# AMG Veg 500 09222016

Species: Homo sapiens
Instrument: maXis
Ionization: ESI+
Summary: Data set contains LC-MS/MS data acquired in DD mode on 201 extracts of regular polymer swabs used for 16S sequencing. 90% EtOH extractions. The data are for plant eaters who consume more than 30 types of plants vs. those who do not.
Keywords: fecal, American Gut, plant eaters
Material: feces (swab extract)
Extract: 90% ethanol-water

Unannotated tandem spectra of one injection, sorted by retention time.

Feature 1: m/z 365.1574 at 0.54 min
305.154  8 / 363.162  100 / 365.156  61

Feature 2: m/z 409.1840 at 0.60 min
305.153  2 / 323.196  2 / 349.182  3 / 407.188  56 / 409.184  100

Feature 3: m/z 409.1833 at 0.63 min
349.182  8 / 407.188  61 / 409.183  100

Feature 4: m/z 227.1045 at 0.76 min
85.099  2 / 97.968  4 / 110.058  3 / 119.003  2 / 121.079  2
126.047  7 / 133.103  3 / 135.120  3 / 135.837  3 / 137.016  2
139.052  3 / 144.967  4 / 153.954  5 / 161.065  13 / 163.027  8
165.114  3 / 169.894  2 / 179.020  3 / 181.952  5 / 182.103  3
183.079  14 / 204.056  2 / 204.139  3 / 204.980  3 / 205.090  7
207.053  7 / 208.059  3 / 227.104  100

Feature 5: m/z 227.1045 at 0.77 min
113.962  5 / 119.950  5 / 119.976  5 / 120.080  6 / 124.992  5
136.955  5 / 145.015  5 / 148.058  6 / 149.014  7 / 160.061  6
161.062  5 / 163.029  19 / 163.937  5 / 165.042  5 / 174.080  9
174.981  5 / 179.974  5 / 180.115  6 / 181.950  5 / 183.076  6
186.953  5 / 192.098  5 / 204.956  5 / 204.968  6 / 205.092  6
207.058  18 / 216.062  8 / 227.103  100

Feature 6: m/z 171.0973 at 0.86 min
85.063  9 / 88.952  6 / 93.073  4 / 93.092  3 / 96.051  11
96.081  4 / 97.010  8 / 108.909  7 / 111.079  5 / 120.976  7
125.117  6 / 125.960  6 / 136.075  6 / 136.110  5 / 137.096  3
139.961  4 / 146.059  11 / 158.055  6 / 160.078  12 / 171.097  100

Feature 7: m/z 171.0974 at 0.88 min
82.064  3 / 86.091  6 / 101.059  3 / 107.084  4 / 110.098  3
112.064  2 / 124.086  4 / 128.952  4 / 134.091  2 / 145.050  5
146.057  9 / 151.954  3 / 155.105  4 / 158.059  15 / 159.070  3
160.074  5 / 169.077  5 / 171.097  100

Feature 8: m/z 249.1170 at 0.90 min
107.038  4 / 126.093  5 / 134.106  5 / 135.114  5 / 139.048  9
143.001  5 / 144.993  4 / 145.019  7 / 157.090  4 / 161.063  5
163.029  11 / 172.093  7 / 175.992  6 / 177.005  5 / 181.002  5
183.081  4 / 186.937  4 / 189.041  4 / 202.102  5 / 207.109  5
218.091  5 / 223.020  5 / 225.065  5 / 227.105  26 / 231.091  7
233.071  5 / 247.284  5 / 249.117  100

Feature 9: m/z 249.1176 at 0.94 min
134.060  3 / 149.092  4 / 152.964  3 / 155.027  4 / 157.083  3
161.010  3 / 161.063  9 / 163.024  3 / 163.092  3 / 168.927  5
180.991  3 / 181.038  10 / 189.043  4 / 195.140  3 / 205.088  4
207.053  6 / 208.059  7 / 215.056  3 / 216.933  3 / 217.955  3
218.117  3 / 220.022  3 / 227.106  8 / 230.096  4 / 232.053  3
232.116  3 / 233.072  5 / 249.116  100

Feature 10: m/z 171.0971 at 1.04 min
84.957  5 / 107.090  7 / 117.053  4 / 125.082  2 / 129.938  3
130.968  6 / 145.054  3 / 147.990  4 / 149.961  4 / 159.072  3
160.056  6 / 160.074  4 / 171.097  100

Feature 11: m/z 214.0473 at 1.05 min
84.963  44 / 86.093  27 / 95.048  36 / 102.056  40 / 122.970  20
125.092  15 / 133.102  25 / 144.994  29 / 150.940  48 / 153.092  69
154.064  71 / 155.990  47 / 162.009  100 / 168.084  50 / 171.099  30
172.954  26 / 174.977  11 / 175.123  39 / 181.080  44 / 186.934  28
195.137  31 / 196.113  48 / 203.933  39 / 214.044  81

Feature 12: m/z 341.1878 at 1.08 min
92.048  5 / 117.024  5 / 128.957  7 / 140.104  6 / 154.031  7
155.972  5 / 158.062  8 / 160.055  5 / 171.061  5 / 172.075  5
183.086  8 / 196.105  5 / 204.021  5 / 207.001  5 / 207.051  7
233.067  5 / 234.951  5 / 243.066  6 / 245.014  6 / 262.030  5
262.125  5 / 282.008  5 / 293.070  6 / 298.150  6 / 299.061  10
318.980  6 / 335.861  5 / 341.187  100

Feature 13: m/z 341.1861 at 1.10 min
135.963  5 / 167.914  6 / 172.074  13 / 181.046  6 / 184.073  5
186.087  5 / 190.981  5 / 195.030  5 / 195.111  5 / 198.091  5
222.094  6 / 226.066  5 / 248.083  5 / 249.062  5 / 255.045  6
271.897  6 / 273.054  6 / 276.048  9 / 282.983  6 / 295.142  6
296.905  5 / 303.044  5 / 307.143  5 / 333.066  7 / 334.073  6
338.410  6 / 339.077  9 / 341.185  100

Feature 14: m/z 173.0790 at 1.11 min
115.945  13 / 122.015  15 / 127.020  16 / 129.092  15 / 131.929  21
146.057  9 / 149.940  9 / 149.962  10 / 151.933  16 / 154.967  16
167.964  11 / 173.079  100

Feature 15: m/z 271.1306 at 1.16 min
101.058  6 / 116.985  11 / 128.111  10 / 143.018  12 / 145.083  11
157.133  12 / 157.991  9 / 174.976  8 / 183.078  18 / 187.983  11
189.209  11 / 190.883  5 / 207.896  11 / 211.097  7 / 224.937  10
237.044  5 / 242.047  11 / 248.877  7 / 268.212  7 / 271.130  100

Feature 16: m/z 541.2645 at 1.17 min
110.073  3 / 195.059  3 / 217.102  4 / 219.123  3 / 222.931  4
311.223  4 / 332.797  3 / 338.027  4 / 370.969  3 / 481.264  8
482.284  4 / 496.229  3 / 503.286  3 / 539.268  100 / 541.263  74

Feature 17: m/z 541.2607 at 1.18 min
167.044  4 / 245.034  3 / 246.047  3 / 284.947  4 / 331.177  6
391.192  3 / 403.710  4 / 407.172  4 / 481.154  3 / 481.264  9
498.896  4 / 539.266  100 / 541.261  73

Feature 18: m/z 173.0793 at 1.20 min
81.059  8 / 84.960  22 / 87.961  12 / 95.049  7 / 112.079  13
128.983  10 / 141.977  15 / 143.972  5 / 149.944  9 / 151.087  9
154.965  5 / 167.949  8 / 173.079  100

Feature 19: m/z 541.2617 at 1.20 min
125.065  4 / 286.046  3 / 393.923  4 / 470.842  3 / 481.262  17
539.266  100 / 541.264  63

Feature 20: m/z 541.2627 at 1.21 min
342.826  3 / 481.262  5 / 482.286  3 / 539.268  85 / 541.263  100

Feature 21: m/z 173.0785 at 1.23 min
84.958  13 / 103.037  4 / 103.956  11 / 108.911  8 / 125.957  18
132.002  7 / 134.972  4 / 140.955  9 / 148.978  18 / 149.937  15
150.012  29 / 155.955  9 / 160.977  16 / 162.007  6 / 167.038  3
167.948  5 / 169.895  15 / 173.078  100

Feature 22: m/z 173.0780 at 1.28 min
84.959  6 / 99.003  6 / 115.021  8 / 128.049  8 / 131.929  7
132.978  7 / 143.972  11 / 145.017  8 / 148.976  13 / 150.066  5
160.976  7 / 173.079  100

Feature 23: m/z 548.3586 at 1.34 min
89.059  100 / 133.085  77 / 134.089  8 / 151.988  10 / 175.066  11
175.089  14 / 177.112  51 / 178.119  18 / 221.148  20 / 245.056  10
265.161  10 / 268.993  9 / 290.097  8 / 331.071  9 / 335.117  8
339.940  12 / 345.006  9 / 371.214  8 / 376.125  9 / 420.191  9
441.798  11 / 459.016  9 / 464.379  9 / 476.859  12 / 476.984  8
503.312  19 / 504.308  11 / 548.364  30

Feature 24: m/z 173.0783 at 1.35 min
81.073  5 / 82.932  10 / 83.082  6 / 84.955  14 / 109.101  9
110.966  13 / 119.952  8 / 131.928  13 / 143.970  6 / 144.001  7
144.980  10 / 148.975  7 / 149.951  9 / 150.011  10 / 168.955  9
173.078  100

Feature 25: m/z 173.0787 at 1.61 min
84.960  14 / 99.002  8 / 103.956  7 / 104.009  4 / 107.948  4
113.059  7 / 122.019  7 / 126.972  10 / 131.949  5 / 137.095  5
144.980  3 / 146.078  4 / 148.988  3 / 149.014  5 / 149.940  4
162.008  10 / 173.078  100

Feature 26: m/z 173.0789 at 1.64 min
84.957  4 / 97.988  4 / 102.969  8 / 109.097  11 / 125.960  4
125.985  8 / 130.963  9 / 132.001  11 / 138.072  18 / 145.075  30
149.938  17 / 150.008  27 / 152.955  11 / 167.951  11 / 169.003  15
173.077  100

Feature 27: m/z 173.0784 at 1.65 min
84.960  19 / 97.983  7 / 102.968  7 / 130.965  24 / 136.069  20
141.959  6 / 145.074  28 / 146.998  5 / 148.979  10 / 149.935  7
150.013  52 / 159.076  5 / 161.027  8 / 167.958  14 / 173.077  100

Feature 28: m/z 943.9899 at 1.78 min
330.256  3 / 381.009  4 / 408.767  6 / 414.834  4 / 439.278  4
453.951  3 / 479.886  6 / 562.968  9 / 603.760  3 / 618.458  4
623.753  6 / 657.029  8 / 664.945  2 / 666.828  3 / 667.905  3
748.600  6 / 753.070  4 / 777.919  6 / 788.632  4 / 819.045  4
819.452  3 / 902.358  4 / 921.315  3 / 938.453  3 / 943.991  100

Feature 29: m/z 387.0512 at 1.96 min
91.053  14 / 115.056  13 / 121.064  27 / 156.134  13 / 163.038  14
169.030  12 / 174.982  14 / 187.032  14 / 205.101  12 / 205.130  32
207.982  14 / 218.978  13 / 220.990  48 / 230.978  14 / 237.004  21
239.001  100 / 240.001  23 / 257.017  18 / 257.974  14 / 262.008  14
270.971  15 / 315.858  18 / 327.069  13 / 351.026  29 / 361.852  12
369.045  18 / 370.365  24 / 387.046  25

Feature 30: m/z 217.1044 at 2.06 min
97.939  10 / 151.934  10 / 176.982  10 / 177.094  7 / 193.007  10
193.767  4 / 217.103  100

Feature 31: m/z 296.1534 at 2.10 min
89.061  13 / 123.008  22 / 131.073  16 / 147.066  15 / 149.136  25
150.013  12 / 163.034  25 / 167.031  17 / 167.049  12 / 173.996  18
183.029  18 / 189.097  12 / 219.080  14 / 221.116  16 / 225.863  19
227.167  22 / 228.118  19 / 228.833  17 / 244.135  17 / 250.943  17
252.843  12 / 253.875  12 / 254.914  18 / 266.896  17 / 272.131  13
278.909  15 / 294.149  58 / 296.152  100

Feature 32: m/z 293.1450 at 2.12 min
133.967  7 / 137.010  6 / 139.053  11 / 145.015  13 / 148.056  9
156.937  7 / 174.073  17 / 175.060  8 / 205.003  5 / 207.053  20
207.975  4 / 212.146  7 / 231.983  4 / 233.072  13 / 251.077  23
264.820  6 / 269.087  8 / 271.003  7 / 271.133  8 / 276.126  9
277.100  17 / 285.003  11 / 293.147  100

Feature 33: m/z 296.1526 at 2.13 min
84.046  10 / 87.040  10 / 89.057  8 / 121.101  8 / 129.054  10
149.057  6 / 158.990  8 / 159.031  7 / 168.106  9 / 175.085  8
185.032  7 / 188.973  9 / 218.973  9 / 219.070  5 / 225.042  7
232.976  8 / 258.180  8 / 271.080  12 / 275.259  5 / 277.217  7
289.093  9 / 289.901  5 / 289.924  9 / 294.145  19 / 296.152  100

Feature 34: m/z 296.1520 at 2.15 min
116.963  15 / 120.083  15 / 133.090  16 / 136.080  12 / 143.116  11
146.094  15 / 148.986  12 / 151.109  15 / 169.930  9 / 178.917  12
179.004  7 / 205.037  10 / 209.150  12 / 230.030  13 / 235.093  12
243.118  9 / 252.084  12 / 252.879  14 / 253.075  13 / 254.918  14
260.894  20 / 263.111  13 / 267.110  10 / 272.093  14 / 273.138  13
274.899  12 / 294.141  14 / 296.152  100

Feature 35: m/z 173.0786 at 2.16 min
84.958  20 / 85.943  13 / 87.046  7 / 91.056  9 / 110.975  13
128.987  13 / 129.017  15 / 131.929  13 / 146.058  22 / 147.073  19
147.974  12 / 149.946  20 / 150.022  16 / 150.967  6 / 156.102  15
157.971  10 / 168.110  9 / 173.076  100

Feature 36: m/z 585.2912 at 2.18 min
525.286  21 / 583.292  100 / 585.290  84

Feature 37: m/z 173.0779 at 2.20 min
102.972  14 / 119.084  7 / 131.899  6 / 131.929  6 / 148.980  3
149.944  3 / 150.012  16 / 154.081  5 / 167.952  9 / 167.975  6
173.078  100

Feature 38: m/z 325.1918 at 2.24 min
81.034  9 / 81.069  8 / 82.064  15 / 89.061  8 / 95.082  7
124.112  9 / 136.081  11 / 142.041  8 / 151.113  8 / 155.100  13
172.077  11 / 176.985  8 / 179.001  17 / 182.061  8 / 182.083  23
184.073  10 / 186.052  9 / 193.067  8 / 193.087  17 / 221.051  7
221.102  8 / 222.024  9 / 235.088  16 / 242.053  9 / 251.129  11
263.158  9 / 307.142  9 / 325.191  100

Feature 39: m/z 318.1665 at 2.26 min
86.098  12 / 89.061  21 / 107.068  4 / 120.081  6 / 124.079  9
133.087  16 / 145.015  4 / 163.029  9 / 177.115  7 / 190.087  4
193.038  6 / 199.072  4 / 199.126  6 / 205.102  5 / 209.053  6
209.119  5 / 209.166  5 / 212.048  4 / 217.148  4 / 233.114  5
243.020  4 / 246.169  5 / 254.868  4 / 281.081  4 / 299.088  4
316.074  4 / 316.160  9 / 318.167  100

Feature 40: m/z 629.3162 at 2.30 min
569.314  8 / 627.319  71 / 629.316  100

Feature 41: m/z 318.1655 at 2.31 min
86.099  3 / 89.059  16 / 101.056  2 / 102.069  7 / 107.090  2
111.042  2 / 111.072  2 / 119.044  3 / 124.079  3 / 147.024  2
150.099  3 / 155.099  3 / 181.037  3 / 181.059  2 / 209.065  3
221.139  3 / 227.201  2 / 239.147  3 / 251.077  2 / 252.091  2
270.975  2 / 271.096  2 / 286.178  2 / 287.045  2 / 316.044  2
316.161  14 / 316.664  6 / 318.165  100

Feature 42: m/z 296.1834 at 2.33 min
80.055  14 / 89.060  100 / 102.067  30 / 107.072  6 / 111.072  3
117.086  6 / 124.080  13 / 130.074  3 / 133.085  64 / 134.091  14
136.077  4 / 146.094  15 / 150.985  4 / 151.026  3 / 155.099  9
164.102  3 / 168.112  5 / 175.096  4 / 177.111  27 / 178.117  4
182.111  4 / 205.042  8 / 226.751  3 / 229.056  4 / 239.146  10
240.149  3 / 244.151  4 / 251.166  3

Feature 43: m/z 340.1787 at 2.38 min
80.057  1 / 87.044  1 / 89.058  5 / 90.063  1 / 102.069  2
124.080  1 / 130.068  1 / 133.085  4 / 134.092  1 / 142.983  1
144.072  1 / 155.072  1 / 167.091  1 / 177.106  1 / 179.113  1
188.103  1 / 197.121  1 / 203.131  1 / 209.058  1 / 211.048  1
251.081  1 / 252.082  1 / 260.044  1 / 267.053  1 / 337.669  2
338.125  1 / 338.182  2 / 340.179  100

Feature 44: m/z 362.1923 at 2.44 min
80.055  3 / 87.042  2 / 87.097  1 / 89.059  16 / 102.069  2
107.068  1 / 111.069  1 / 124.080  3 / 129.052  1 / 133.085  14
144.078  3 / 146.095  1 / 155.103  1 / 166.083  1 / 177.114  3
178.120  1 / 179.890  1 / 183.080  1 / 188.105  1 / 199.127  1
214.150  1 / 221.134  1 / 238.103  1 / 347.169  1 / 359.176  1
359.689  3 / 360.191  3 / 362.192  100

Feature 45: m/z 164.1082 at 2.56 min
81.055  11 / 82.058  11 / 109.087  8 / 110.096  21 / 116.964  10
137.118  11 / 145.042  13 / 147.041  36 / 159.070  21 / 160.077  33
164.110  100

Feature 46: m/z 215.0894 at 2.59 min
97.027  12 / 99.083  17 / 126.091  13 / 129.070  12 / 140.103  13
149.940  30 / 157.029  17 / 168.949  9 / 169.947  10 / 191.057  13
215.092  100

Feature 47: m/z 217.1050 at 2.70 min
81.066  9 / 115.056  13 / 142.065  25 / 154.052  8 / 156.088  8
156.181  9 / 170.061  15 / 173.079  9 / 187.089  6 / 199.196  9
201.121  9 / 217.105  100

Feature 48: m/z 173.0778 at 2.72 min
105.035  19 / 130.967  16 / 148.977  20 / 150.020  24 / 169.951  8
173.080  100

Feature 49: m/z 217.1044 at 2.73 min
97.052  8 / 115.062  21 / 170.061  26 / 173.083  14 / 182.054  13
206.076  10 / 215.090  12 / 217.104  100

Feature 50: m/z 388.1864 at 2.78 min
83.061  4 / 112.085  11 / 115.052  5 / 117.067  7 / 121.065  5
134.091  13 / 135.120  5 / 149.024  5 / 165.060  4 / 166.122  6
176.068  4 / 191.071  12 / 192.100  7 / 204.008  5 / 213.095  8
226.117  4 / 235.059  5 / 238.065  5 / 260.117  4 / 267.103  6
275.148  6 / 279.006  5 / 316.657  5 / 345.181  5 / 355.119  8
386.100  5 / 386.207  6 / 388.187  100

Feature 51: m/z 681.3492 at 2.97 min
124.075  10 / 126.091  11 / 166.087  12 / 178.086  21 / 180.102  14
192.102  100 / 193.108  15 / 194.118  22 / 204.102  20 / 220.095  27
222.114  19 / 264.088  13 / 266.102  64 / 267.109  12 / 291.167  15
293.187  13 / 301.158  30 / 303.169  46 / 317.185  19 / 319.206  20
343.165  27 / 344.170  23 / 345.177  10 / 367.168  10 / 389.170  44
390.171  11 / 391.185  45 / 554.252  13
